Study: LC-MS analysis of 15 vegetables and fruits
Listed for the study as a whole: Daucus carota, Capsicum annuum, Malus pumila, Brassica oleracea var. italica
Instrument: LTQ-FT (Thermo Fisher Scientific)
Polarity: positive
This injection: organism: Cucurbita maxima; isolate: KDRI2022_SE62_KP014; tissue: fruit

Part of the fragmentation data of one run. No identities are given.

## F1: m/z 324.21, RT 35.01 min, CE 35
strong (>30%): 268.11

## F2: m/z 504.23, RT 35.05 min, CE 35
strong (>30%): 486.14
medium (5-30%): 450.14 468.18
weak (<5%): 365.14

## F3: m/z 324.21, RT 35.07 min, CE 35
strong (>30%): 268.15

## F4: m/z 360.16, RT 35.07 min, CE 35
strong (>30%): 130.95 162.89
medium (5-30%): 180.10 342.07

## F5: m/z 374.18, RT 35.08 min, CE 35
strong (>30%): 110.12 212.14 253.17 283.09 299.99 308.30 328.87 338.09 354.08 356.34 368.25
medium (5-30%): 116.11 130.78 149.02 163.10 166.91 202.90 203.98 213.07 217.20 225.00 240.06 269.07 295.34 310.94 314.19 320.76 322.03 327.28 328.05 332.97 337.27 350.64 355.68 358.42 365.23

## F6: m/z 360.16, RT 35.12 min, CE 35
strong (>30%): 130.95 163.00
medium (5-30%): 342.07
weak (<5%): 102.90 324.49

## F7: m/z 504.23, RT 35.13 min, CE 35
strong (>30%): 486.19
medium (5-30%): 365.15 450.20 468.19

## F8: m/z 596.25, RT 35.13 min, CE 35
strong (>30%): 254.67 298.20 304.52 416.27 434.28 552.44 578.19 579.02 587.48
medium (5-30%): 237.06 268.39 269.05 270.90 295.22 318.38 336.08 366.14 370.30 387.96 393.49 404.26 414.78 417.41 424.93 430.84 446.18 466.30 472.42 475.50 490.26 529.68 534.67 555.07 560.14 569.25 586.77

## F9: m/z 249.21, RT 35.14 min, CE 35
strong (>30%): 173.01
medium (5-30%): 114.96 116.94 174.92 202.99 231.13

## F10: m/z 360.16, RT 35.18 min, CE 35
strong (>30%): 130.93 162.92
weak (<5%): 342.12

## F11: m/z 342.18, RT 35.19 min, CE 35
strong (>30%): 162.89 324.71
medium (5-30%): 116.90 297.11 323.90

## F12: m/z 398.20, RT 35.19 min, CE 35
strong (>30%): 258.98 294.94
medium (5-30%): 162.86 201.01 212.99 216.86 219.05 231.03 248.86 276.85 353.11 363.02 380.36
weak (<5%): 164.98 195.04 240.93 381.06

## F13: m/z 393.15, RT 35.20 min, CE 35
strong (>30%): 375.05
medium (5-30%): 329.09 347.06 357.00 374.35
weak (<5%): 300.24

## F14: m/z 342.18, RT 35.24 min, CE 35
strong (>30%): 162.80 324.15 324.78
medium (5-30%): 116.98

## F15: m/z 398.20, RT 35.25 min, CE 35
strong (>30%): 258.95 294.88
medium (5-30%): 162.84 200.98 213.04 218.98 231.09 240.91 249.05 276.90 312.74 380.57
weak (<5%): 183.00 216.73 353.11

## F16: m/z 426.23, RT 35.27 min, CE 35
strong (>30%): 236.22 345.11 357.91 362.98 364.12 381.26 382.97 384.98 390.19 409.30
medium (5-30%): 149.12 157.03 185.66 194.99 200.83 225.00 230.09 247.54 258.99 265.24 294.76 305.01 310.24 319.14 333.97 335.59 353.16 360.99 367.45 376.95 380.39 382.18 389.41 391.18 408.00 417.86

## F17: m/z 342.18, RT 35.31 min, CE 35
strong (>30%): 162.83 324.72
medium (5-30%): 116.87 323.94

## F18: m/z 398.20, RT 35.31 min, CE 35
strong (>30%): 258.91 294.86
medium (5-30%): 162.80 200.92 218.94 230.84 240.97 249.00 276.80 362.81 380.52
weak (<5%): 213.05 312.77

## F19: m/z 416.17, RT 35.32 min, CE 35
strong (>30%): 254.02 283.97 356.70 371.10 374.18 381.03
medium (5-30%): 135.24 227.13 310.30 331.31 332.48 335.25 339.27 359.21 363.70 369.38 380.15 388.07 397.81 398.58 402.11 405.64 407.25
weak (<5%): 308.15 341.05 359.94 361.25 393.27

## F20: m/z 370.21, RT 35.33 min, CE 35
strong (>30%): 117.00 162.88 350.18 351.95
medium (5-30%): 179.74 191.01 208.09 288.10 289.15 294.21 296.67 306.45 308.08 324.84 328.06 359.23 363.49
weak (<5%): 127.01 209.12 279.31 325.77

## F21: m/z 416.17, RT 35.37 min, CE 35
strong (>30%): 284.18 374.18 406.77
medium (5-30%): 162.93 174.99 236.14 254.09 255.86 267.91 295.71 300.27 304.06 341.13 352.84 354.60 356.49 369.35 370.81 371.46 375.06 381.10 384.10 398.34 399.05 401.10 405.74
weak (<5%): 176.56 177.37 310.39

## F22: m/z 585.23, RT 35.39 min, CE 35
strong (>30%): 293.09
medium (5-30%): 405.27 423.04

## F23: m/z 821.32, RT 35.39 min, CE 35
strong (>30%): 375.03 748.84 766.76 784.82
medium (5-30%): 310.94 347.15 356.80 392.86 553.29 615.00 730.97 767.40 778.36 785.53 786.37 802.60 803.46 821.65
weak (<5%): 611.31 674.23 706.59

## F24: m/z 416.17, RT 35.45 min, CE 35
strong (>30%): 186.31 254.09 284.23 333.34 357.13 370.23 371.27 374.17 375.15 380.04 397.44 398.30
medium (5-30%): 177.22 204.92 206.96 217.13 228.97 246.18 269.19 283.47 286.81 301.22 309.97 319.01 324.18 328.55 337.13 352.31 353.02 356.14 368.02 384.39 388.23 395.58 399.10 401.37

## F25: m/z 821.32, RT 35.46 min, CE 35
strong (>30%): 356.78 748.53 749.14 766.70 784.91 802.52
medium (5-30%): 237.09 283.18 311.08 329.10 374.41 375.21 392.96 615.35 619.80 688.11 689.29 708.32 741.12 743.18 754.21 803.26
weak (<5%): 711.18 747.60

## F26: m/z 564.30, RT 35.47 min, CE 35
strong (>30%): 349.19 367.09 384.74
medium (5-30%): 303.26 331.14

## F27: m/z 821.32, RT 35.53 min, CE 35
strong (>30%): 748.91 784.87
medium (5-30%): 311.01 356.37 375.04 392.84 423.99 592.09 658.88 688.18 766.55 784.07 802.61
weak (<5%): 301.14 689.30 803.34

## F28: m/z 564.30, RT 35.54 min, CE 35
strong (>30%): 349.17 367.07 384.77
medium (5-30%): 303.06 331.19

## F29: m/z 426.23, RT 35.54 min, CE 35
strong (>30%): 258.97 294.89
medium (5-30%): 174.99 180.93 193.20 200.82 219.07 240.94 247.07 276.88 282.82 305.11 308.89 313.06 322.16 327.20 340.15 361.37 363.29 364.62 372.16 390.24 408.01 416.91 417.59 419.77
weak (<5%): 162.92 171.14 182.91 198.76 349.00

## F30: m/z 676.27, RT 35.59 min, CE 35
strong (>30%): 496.15
medium (5-30%): 367.16
